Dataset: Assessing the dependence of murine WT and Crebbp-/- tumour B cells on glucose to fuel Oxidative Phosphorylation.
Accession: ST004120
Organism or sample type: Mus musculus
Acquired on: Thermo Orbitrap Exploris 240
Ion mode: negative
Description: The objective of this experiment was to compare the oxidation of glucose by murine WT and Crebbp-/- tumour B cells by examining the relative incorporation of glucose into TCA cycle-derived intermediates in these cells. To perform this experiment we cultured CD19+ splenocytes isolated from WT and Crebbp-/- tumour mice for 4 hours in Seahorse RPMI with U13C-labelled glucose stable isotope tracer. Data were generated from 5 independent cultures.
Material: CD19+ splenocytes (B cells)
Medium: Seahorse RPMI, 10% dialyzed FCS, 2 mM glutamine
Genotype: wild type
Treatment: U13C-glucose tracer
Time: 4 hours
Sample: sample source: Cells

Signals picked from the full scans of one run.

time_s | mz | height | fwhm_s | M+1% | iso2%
643 | 80.965 | 7.3e5 | 8 | - | -
644 | 96.970 | 2.5e6 | 5 | - | -
645 | 166.054 | 1.5e6 | 3 | - | -
648 | 163.062 | 9.4e5 | 5 | - | -
649 | 166.054 | 1.6e6 | 9 | - | -
650 | 94.981 | 1.9e6 | 6 | - | -
652 | 94.981 | 2.1e6 | 8 | - | -
652 | 80.965 | 7.2e5 | 8 | - | -
653 | 163.062 | 9.5e5 | 6 | - | -
655 | 96.970 | 2.3e6 | 8 | - | -
655 | 94.981 | 2.1e6 | 4 | - | -
659 | 272.883 | 8.2e5 | 4 | - | -
661 | 191.020 | 2.0e6 | 50 | 9 | -
664 | 166.054 | 1.6e6 | 11 | - | -
665 | 94.981 | 2.1e6 | 10 | - | -
671 | 194.906 | 7.1e6 | 4 | - | -
671 | 272.883 | 1.2e6 | 4 | - | -
671 | 195.906 | 1.1e6 | 4 | 9 | -
672 | 96.970 | 1.8e6 | 6 | - | -
675 | 163.062 | 9.5e5 | 12 | - | -
679 | 96.970 | 1.7e6 | 7 | - | -
680 | 94.981 | 2.3e6 | 5 | - | -
680 | 96.970 | 1.8e6 | 9 | - | -
683 | 94.981 | 2.4e6 | 7 | - | -
685 | 166.054 | 1.6e6 | 15 | - | -
689 | 94.981 | 2.3e6 | 7 | - | -
689 | 96.970 | 1.5e6 | 5 | - | -
690 | 163.062 | 9.1e5 | 7 | - | -
691 | 194.906 | 6.0e6 | 3 | - | -
691 | 272.883 | 1.0e6 | 4 | - | -
691 | 195.906 | 9.7e5 | 4 | - | -
693 | 94.981 | 2.3e6 | 5 | - | -
695 | 96.970 | 1.5e6 | 16 | - | -
697 | 96.970 | 1.4e6 | 5 | - | -
701 | 94.981 | 2.5e6 | 14 | - | -
702 | 163.062 | 9.1e5 | 17 | - | -
704 | 194.906 | 7.1e6 | 4 | - | -
704 | 195.906 | 1.1e6 | 4 | 9 | -
704 | 272.883 | 1.1e6 | 4 | - | -
707 | 166.054 | 1.7e6 | 20 | - | -
710 | 163.062 | 8.8e5 | 4 | - | -
711 | 166.054 | 1.7e6 | 4 | - | -
711 | 96.970 | 1.4e6 | 9 | - | -
715 | 194.906 | 3.7e6 | 10 | - | -
715 | 116.929 | 7.9e5 | 6 | - | -
716 | 94.981 | 2.4e6 | 10 | - | -
717 | 166.054 | 1.7e6 | 6 | - | -
717 | 163.062 | 9.0e5 | 7 | - | -
721 | 194.906 | 5.4e6 | 4 | - | -
722 | 163.062 | 9.2e5 | 6 | - | -
723 | 166.054 | 1.7e6 | 13 | - | -
727 | 163.062 | 9.1e5 | 6 | - | -
729 | 94.981 | 2.5e6 | 13 | - | -
730 | 194.906 | 4.2e6 | 6 | - | -
730 | 116.929 | 1.9e6 | 4 | - | -
737 | 94.981 | 2.5e6 | 16 | - | -
740 | 163.062 | 8.9e5 | 11 | - | -
741 | 194.906 | 4.2e6 | 5 | - | -
742 | 94.981 | 2.5e6 | 3 | - | -
744 | 96.970 | 1.1e6 | 7 | - | -
745 | 163.062 | 9.1e5 | 7 | - | -
748 | 195.906 | 1.1e6 | 4 | 9 | -
748 | 272.883 | 8.1e5 | 4 | - | -
751 | 94.981 | 2.5e6 | 11 | - | -
751 | 166.054 | 1.6e6 | 6 | - | -
751 | 173.104 | 8.0e5 | 5 | - | -
754 | 194.906 | 1.4e6 | 6 | - | -
755 | 173.104 | 1.0e6 | 9 | 6 | -
757 | 172.958 | 1.4e6 | 46 | - | -
760 | 94.981 | 2.5e6 | 12 | - | -
760 | 96.970 | 9.8e5 | 10 | - | -
761 | 163.062 | 8.8e5 | 11 | - | -
763 | 194.906 | 5.9e6 | 4 | - | -
763 | 166.054 | 1.7e6 | 11 | - | -
763 | 195.906 | 1.0e6 | 4 | 9 | -
763 | 272.883 | 8.2e5 | 4 | - | -
770 | 94.981 | 2.4e6 | 6 | - | -
770 | 96.970 | 9.1e5 | 10 | - | -
773 | 116.929 | 1.0e6 | 6 | - | -
776 | 194.906 | 6.7e6 | 4 | - | -
776 | 195.906 | 1.1e6 | 4 | 7 | -
776 | 272.883 | 8.5e5 | 4 | - | -
777 | 94.981 | 2.5e6 | 7 | - | -
779 | 166.054 | 1.7e6 | 24 | - | -
780 | 94.981 | 2.5e6 | 12 | 1 | -
780 | 194.906 | 9.8e5 | 4 | - | -
780 | 163.062 | 8.6e5 | 13 | - | -
785 | 94.981 | 2.4e6 | 4 | - | -
787 | 163.062 | 8.6e5 | 12 | - | -
791 | 116.929 | 1.3e6 | 6 | - | -
794 | 94.981 | 2.3e6 | 9 | - | -
796 | 194.906 | 6.5e6 | 4 | - | -
796 | 195.906 | 1.1e6 | 4 | 8 | -
796 | 96.970 | 8.2e5 | 5 | - | -
796 | 272.883 | 7.3e5 | 4 | - | -
798 | 166.054 | 1.6e6 | 6 | - | -
800 | 96.970 | 8.0e5 | 13 | - | -
801 | 166.054 | 1.6e6 | 12 | - | -
805 | 172.958 | 1.2e6 | 13 | - | -
811 | 195.906 | 8.9e5 | 4 | 7 | -
813 | 94.981 | 2.0e6 | 8 | - | -
813 | 96.970 | 7.4e5 | 6 | - | -
814 | 166.054 | 1.6e6 | 7 | - | -
815 | 172.958 | 1.2e6 | 11 | - | -
816 | 163.062 | 8.2e5 | 8 | - | -
818 | 94.981 | 2.4e6 | 12 | - | -
818 | 194.906 | 1.1e6 | 8 | - | -
822 | 166.054 | 1.6e6 | 7 | - | -
822 | 96.970 | 7.4e5 | 4 | - | -
825 | 94.981 | 2.1e6 | 6 | - | -
828 | 116.929 | 4.1e6 | 4 | - | -
829 | 163.062 | 8.4e5 | 15 | - | -
831 | 94.981 | 2.3e6 | 5 | - | -
831 | 166.054 | 1.6e6 | 4 | - | -
836 | 166.054 | 1.6e6 | 21 | - | -
838 | 94.981 | 2.3e6 | 11 | - | -
840 | 94.981 | 2.2e6 | 7 | - | -
842 | 163.062 | 8.6e5 | 6 | - | -
856 | 166.054 | 1.5e6 | 7 | - | -
856 | 172.958 | 8.8e5 | 22 | - | -
859 | 163.062 | 8.6e5 | 9 | - | -
862 | 166.054 | 1.5e6 | 7 | - | -
863 | 194.906 | 3.8e6 | 3 | - | -
865 | 163.062 | 8.4e5 | 4 | - | -
866 | 94.981 | 2.2e6 | 8 | - | -
867 | 194.906 | 1.2e6 | 5 | - | -
867 | 116.929 | 1.2e6 | 4 | - | -
870 | 166.054 | 1.5e6 | 7 | - | -
872 | 163.062 | 8.0e5 | 9 | - | -
878 | 166.054 | 1.4e6 | 5 | - | -
878 | 163.062 | 8.0e5 | 4 | - | -
880 | 94.981 | 2.1e6 | 6 | 1 | -
883 | 194.906 | 1.2e6 | 4 | - | -
889 | 228.932 | 1.1e6 | 8 | - | -
892 | 163.062 | 8.6e5 | 7 | - | -
896 | 100.986 | 2.9e6 | 5 | - | -
897 | 122.968 | 2.5e6 | 5 | - | -
897 | 166.957 | 9.3e5 | 4 | - | -
898 | 188.939 | 2.4e6 | 5 | - | -
898 | 140.978 | 1.5e6 | 4 | - | -
898 | 163.062 | 9.3e5 | 7 | - | -
899 | 184.968 | 1.5e6 | 4 | - | -
899 | 144.975 | 1.2e6 | 6 | - | -
899 | 80.012 | 9.8e5 | 5 | - | -
902 | 228.932 | 4.1e7 | 4 | - | -
904 | 96.988 | 1.3e6 | 4 | - | -
905 | 100.986 | 1.7e7 | 6 | - | -
906 | 163.062 | 1.0e6 | 10 | - | -
906 | 683.439 | 8.7e5 | 16 | - | -
907 | 229.935 | 2.0e6 | 13 | - | -
907 | 228.928 | 1.5e6 | 8 | - | -
907 | 378.886 | 1.0e6 | 11 | - | -
907 | 441.864 | 9.0e5 | 11 | - | -
908 | 162.960 | 6.0e7 | 15 | 1 | 1
908 | 268.924 | 2.1e7 | 13 | 3 | -
908 | 718.761 | 4.1e6 | 12 | 12 | -
908 | 96.988 | 1.9e6 | 11 | - | -
908 | 94.981 | 1.8e6 | 4 | - | -
908 | 401.369 | 1.6e6 | 8 | 9 | -
908 | 652.789 | 1.1e6 | 8 | 8 | -
908 | 145.984 | 1.1e6 | 15 | - | -
908 | 526.829 | 8.8e5 | 9 | - | -
908 | 754.082 | 7.5e5 | 20 | - | -
908 | 246.942 | 7.3e5 | 12 | - | -
909 | 188.939 | 2.8e7 | 14 | 3 | 1
909 | 347.886 | 2.0e7 | 10 | 5 | -
909 | 100.986 | 1.9e7 | 10 | 1 | 1
909 | 506.832 | 1.3e7 | 11 | 6 | 4
909 | 166.957 | 1.1e7 | 15 | 2 | -
909 | 206.950 | 1.0e7 | 14 | 3 | 2
909 | 546.825 | 7.0e6 | 10 | 6 | 4
909 | 144.975 | 4.2e6 | 11 | 2 | -
909 | 559.814 | 3.2e6 | 11 | 12 | -
909 | 632.792 | 2.4e6 | 13 | 13 | -
909 | 272.922 | 1.6e6 | 12 | - | -
909 | 453.850 | 1.4e6 | 10 | 9 | -
909 | 802.740 | 7.4e5 | 17 | - | -
910 | 228.932 | 8.6e7 | 7 | - | -
910 | 400.868 | 5.5e7 | 11 | 5 | 2
910 | 334.896 | 5.2e7 | 12 | 3 | 2
910 | 294.904 | 3.8e7 | 12 | 3 | 2
910 | 122.968 | 2.9e7 | 8 | - | -
910 | 440.860 | 1.9e7 | 11 | - | -
910 | 367.882 | 1.8e7 | 10 | 5 | -
910 | 312.914 | 1.5e7 | 12 | - | -
910 | 140.978 | 1.3e7 | 15 | 1 | 2
910 | 184.968 | 1.3e7 | 11 | - | -
910 | 612.796 | 1.2e7 | 11 | 8 | 3
910 | 824.725 | 7.6e6 | 11 | 11 | 4
910 | 202.079 | 4.9e6 | 12 | 15 | -
910 | 665.779 | 3.1e6 | 13 | 12 | -
910 | 314.900 | 2.8e6 | 9 | 7 | -
910 | 202.953 | 2.5e6 | 13 | - | -
910 | 685.774 | 2.3e6 | 13 | - | -
910 | 484.850 | 2.3e6 | 10 | 9 | -
910 | 579.811 | 1.7e6 | 12 | 13 | -
910 | 348.387 | 1.7e6 | 10 | 8 | -
910 | 738.756 | 1.6e6 | 18 | 17 | -
910 | 771.743 | 1.5e6 | 17 | 16 | -
910 | 230.936 | 1.3e6 | 13 | - | -
910 | 654.788 | 1.2e6 | 13 | 15 | -
910 | 791.738 | 1.0e6 | 16 | - | -
910 | 80.965 | 8.8e5 | 29 | - | -
910 | 480.853 | 8.1e5 | 12 | - | -
910 | 176.976 | 7.6e5 | 12 | - | -
911 | 80.012 | 3.0e6 | 18 | 3 | -
911 | 368.384 | 1.6e6 | 10 | 54 | -
911 | 204.971 | 9.0e5 | 13 | - | -
913 | 122.968 | 2.6e7 | 5 | - | -
914 | 100.986 | 1.5e7 | 9 | - | -
916 | 100.986 | 1.2e7 | 5 | - | -
921 | 80.965 | 7.7e5 | 27 | - | -
922 | 163.062 | 9.9e5 | 9 | - | -
923 | 122.968 | 4.7e6 | 6 | - | -
923 | 94.981 | 1.7e6 | 15 | - | -
923 | 204.913 | 1.0e6 | 5 | - | -
923 | 408.855 | 7.2e5 | 6 | 10 | -
924 | 416.842 | 1.5e6 | 6 | 5 | 4
924 | 350.870 | 1.0e6 | 7 | 4 | 6
924 | 138.942 | 8.0e5 | 5 | - | -
925 | 310.878 | 1.1e6 | 8 | - | -
926 | 244.906 | 1.4e6 | 10 | 3 | 7
926 | 432.816 | 9.6e5 | 7 | 9 | 11
927 | 204.913 | 1.7e6 | 11 | 2 | 1
927 | 95.986 | 1.7e6 | 5 | - | -
927 | 178.934 | 8.3e5 | 14 | - | -
928 | 220.887 | 1.9e6 | 4 | - | -
928 | 94.981 | 1.7e6 | 13 | - | -
928 | 326.852 | 8.4e5 | 11 | 4 | 14
929 | 116.960 | 3.5e6 | 6 | - | -
930 | 260.880 | 1.3e6 | 20 | - | -
931 | 95.986 | 2.5e6 | 4 | 2 | 9
932 | 116.960 | 4.1e6 | 8 | 1 | 8
932 | 160.949 | 2.1e6 | 14 | 2 | 8
932 | 72.970 | 1.5e6 | 14 | - | -
932 | 139.976 | 1.2e6 | 14 | - | -
932 | 342.825 | 7.8e5 | 17 | 4 | 22
933 | 220.887 | 2.4e6 | 6 | 3 | 15
933 | 236.861 | 1.5e6 | 11 | 2 | 19
933 | 276.854 | 9.6e5 | 13 | - | -
934 | 138.942 | 1.5e6 | 12 | - | -
934 | 182.931 | 8.9e5 | 14 | - | -
936 | 163.062 | 8.9e5 | 8 | - | -
940 | 94.981 | 1.7e6 | 3 | - | -
943 | 94.981 | 1.9e6 | 5 | - | -
943 | 166.054 | 1.1e6 | 28 | - | -
949 | 94.981 | 2.0e6 | 21 | - | -
958 | 166.054 | 1.3e6 | 15 | - | -
967 | 166.054 | 1.4e6 | 9 | - | -
969 | 94.981 | 1.8e6 | 4 | - | -
973 | 94.981 | 1.9e6 | 15 | - | -
977 | 166.054 | 1.5e6 | 13 | - | -
990 | 166.054 | 1.5e6 | 10 | - | -
993 | 94.981 | 1.9e6 | 14 | - | -
995 | 94.981 | 1.9e6 | 5 | - | -
996 | 163.062 | 7.3e5 | 4 | - | -
998 | 94.981 | 1.9e6 | 4 | - | -
999 | 166.054 | 1.5e6 | 9 | - | -
1006 | 166.054 | 1.5e6 | 7 | - | -
1006 | 163.062 | 7.6e5 | 10 | - | -
1008 | 94.981 | 1.9e6 | 5 | - | -
1010 | 116.929 | 8.1e5 | 4 | - | -
1011 | 166.054 | 1.5e6 | 9 | - | -
1013 | 94.981 | 1.9e6 | 8 | - | -
1017 | 94.981 | 1.7e6 | 6 | - | -
1017 | 194.906 | 1.3e6 | 4 | - | -
1017 | 116.929 | 9.4e5 | 5 | - | -
1032 | 166.054 | 1.6e6 | 11 | - | -
1035 | 163.062 | 7.7e5 | 35 | - | -
1036 | 94.981 | 1.9e6 | 20 | - | -
1036 | 166.054 | 1.6e6 | 8 | - | -
1045 | 163.062 | 7.5e5 | 12 | - | -
1046 | 194.906 | 1.4e6 | 5 | - | -
1049 | 94.981 | 1.8e6 | 11 | - | -
1055 | 163.062 | 7.3e5 | 8 | - | -
1061 | 94.981 | 1.8e6 | 5 | - | -
1064 | 94.981 | 1.8e6 | 6 | - | -
1066 | 116.929 | 1.1e6 | 4 | - | -
1074 | 94.981 | 1.8e6 | 11 | - | -
1074 | 166.054 | 1.6e6 | 34 | - | -
1076 | 163.062 | 7.6e5 | 31 | - | -
1078 | 116.929 | 7.2e5 | 4 | - | -
1080 | 166.054 | 1.6e6 | 6 | - | -
1085 | 94.981 | 1.8e6 | 14 | - | -
1094 | 94.981 | 1.7e6 | 13 | - | -
1102 | 166.054 | 1.7e6 | 12 | - | -
1106 | 194.906 | 9.4e5 | 4 | - | -
1109 | 94.981 | 1.7e6 | 7 | - | -
1110 | 194.906 | 9.9e5 | 4 | - | -
1111 | 166.054 | 1.7e6 | 4 | - | -
1118 | 94.981 | 1.7e6 | 9 | - | -
1122 | 166.054 | 1.7e6 | 13 | - | -
1133 | 94.981 | 1.7e6 | 10 | - | -
1135 | 116.929 | 7.2e5 | 4 | - | -
1145 | 163.062 | 7.9e5 | 8 | - | -
1146 | 166.054 | 2.3e6 | 22 | - | -
1146 | 194.906 | 1.2e6 | 10 | - | -
1146 | 116.929 | 7.3e5 | 25 | - | -
1147 | 94.981 | 2.3e6 | 4 | - | -
1149 | 80.965 | 7.3e5 | 5 | - | -
1152 | 172.958 | 1.4e6 | 12 | - | -
1153 | 80.965 | 7.3e5 | 7 | - | -
1154 | 94.981 | 2.5e6 | 24 | - | -
1156 | 163.062 | 9.7e5 | 11 | - | -
1157 | 186.104 | 1.0e6 | 61 | - | -
1158 | 135.093 | 2.0e6 | 10 | - | -
1158 | 172.958 | 1.5e6 | 12 | - | -
1159 | 81.046 | 1.2e6 | 9 | - | -
1160 | 94.981 | 2.3e6 | 8 | 1 | 1
1161 | 80.965 | 7.4e5 | 9 | - | -
1162 | 135.093 | 1.9e6 | 9 | - | -
1162 | 81.046 | 1.5e6 | 3 | - | -
1164 | 163.062 | 1.0e6 | 9 | - | -
1176 | 135.093 | 1.4e6 | 10 | - | -
1183 | 94.981 | 2.0e6 | 6 | - | -
1190 | 157.123 | 8.7e5 | 20 | - | -
1200 | 163.062 | 1.2e6 | 35 | - | -
1203 | 135.093 | 2.1e6 | 28 | - | -
1203 | 163.062 | 1.2e6 | 5 | - | -
1204 | 157.123 | 1.0e6 | 14 | - | -
1205 | 81.046 | 2.4e6 | 8 | - | -
1211 | 135.093 | 2.3e6 | 6 | - | -
1212 | 81.046 | 2.5e6 | 4 | - | -
1212 | 94.981 | 2.1e6 | 31 | - | -
1214 | 163.062 | 1.2e6 | 10 | - | -
1217 | 81.046 | 2.6e6 | 5 | - | -
1217 | 163.062 | 1.3e6 | 14 | - | -
1218 | 157.123 | 1.2e6 | 13 | - | -
1219 | 135.093 | 2.3e6 | 9 | - | -
1222 | 157.123 | 1.1e6 | 5 | - | -
1223 | 94.981 | 2.0e6 | 8 | - | -
1226 | 81.046 | 2.6e6 | 5 | - | -
1226 | 135.093 | 2.4e6 | 11 | - | -
1228 | 166.054 | 3.5e6 | 82 | - | -
1228 | 157.123 | 1.1e6 | 8 | - | -
1229 | 81.046 | 2.7e6 | 14 | - | -
1232 | 149.108 | 8.6e5 | 87 | - | -
1233 | 157.123 | 1.2e6 | 16 | - | -
1235 | 81.046 | 2.6e6 | 22 | - | -
1236 | 135.093 | 2.3e6 | 9 | - | -
1236 | 163.062 | 1.2e6 | 8 | - | -
1238 | 186.104 | 1.0e6 | 54 | - | -
1241 | 94.981 | 2.0e6 | 14 | - | -
1242 | 163.062 | 1.2e6 | 10 | - | -
1250 | 81.046 | 2.5e6 | 8 | - | -
1250 | 157.123 | 1.1e6 | 4 | - | -
1253 | 94.981 | 1.8e6 | 9 | - | -
1256 | 157.123 | 1.1e6 | 8 | - | -
1262 | 157.123 | 1.1e6 | 14 | - | -
1263 | 94.981 | 1.8e6 | 6 | - | -
1266 | 163.062 | 1.2e6 | 9 | - | -
1268 | 81.046 | 2.5e6 | 12 | - | -
1268 | 135.093 | 2.2e6 | 13 | - | -
1269 | 163.062 | 1.2e6 | 5 | - | -
1273 | 81.046 | 2.4e6 | 17 | - | -
1274 | 163.062 | 1.2e6 | 23 | - | -
1276 | 94.981 | 1.7e6 | 24 | - | -
1282 | 166.054 | 4.1e6 | 54 | - | -
1282 | 157.123 | 1.0e6 | 10 | - | -
1288 | 135.093 | 2.1e6 | 31 | - | -
1291 | 157.123 | 1.0e6 | 6 | - | -
1294 | 81.046 | 2.3e6 | 25 | - | -
1296 | 94.981 | 1.6e6 | 7 | - | -
1299 | 157.123 | 9.8e5 | 15 | - | -
1302 | 166.054 | 4.5e6 | 28 | - | -
1302 | 237.124 | 7.7e5 | 124 | - | -
1303 | 169.098 | 7.4e5 | 196 | - | -
1306 | 163.062 | 1.2e6 | 15 | - | -
1312 | 135.093 | 1.9e6 | 7 | - | -
1314 | 157.123 | 1.0e6 | 7 | - | -
1316 | 163.062 | 1.2e6 | 7 | - | -
1318 | 81.046 | 2.2e6 | 15 | - | -
1323 | 94.981 | 1.4e6 | 15 | - | -
1323 | 157.123 | 9.6e5 | 8 | - | -
1323 | 163.062 | 1.3e6 | 8 | - | -
1327 | 157.123 | 9.4e5 | 14 | - | -
1330 | 163.062 | 1.3e6 | 7 | - | -
1337 | 81.046 | 2.2e6 | 15 | - | -
1338 | 166.054 | 4.8e6 | 39 | - | -
1339 | 163.062 | 1.2e6 | 9 | - | -
1343 | 186.104 | 8.9e5 | 23 | - | -
1343 | 81.046 | 2.1e6 | 3 | - | -
1346 | 157.123 | 9.3e5 | 9 | - | -
1354 | 81.046 | 2.2e6 | 16 | - | -
1354 | 163.062 | 1.3e6 | 20 | - | -
1355 | 157.123 | 9.1e5 | 12 | - | -
1361 | 135.093 | 1.8e6 | 19 | - | -
1363 | 81.046 | 2.1e6 | 16 | - | -
1367 | 163.062 | 1.3e6 | 11 | - | -
1373 | 237.124 | 7.6e5 | 21 | - | -
1377 | 163.062 | 1.3e6 | 7 | - | -
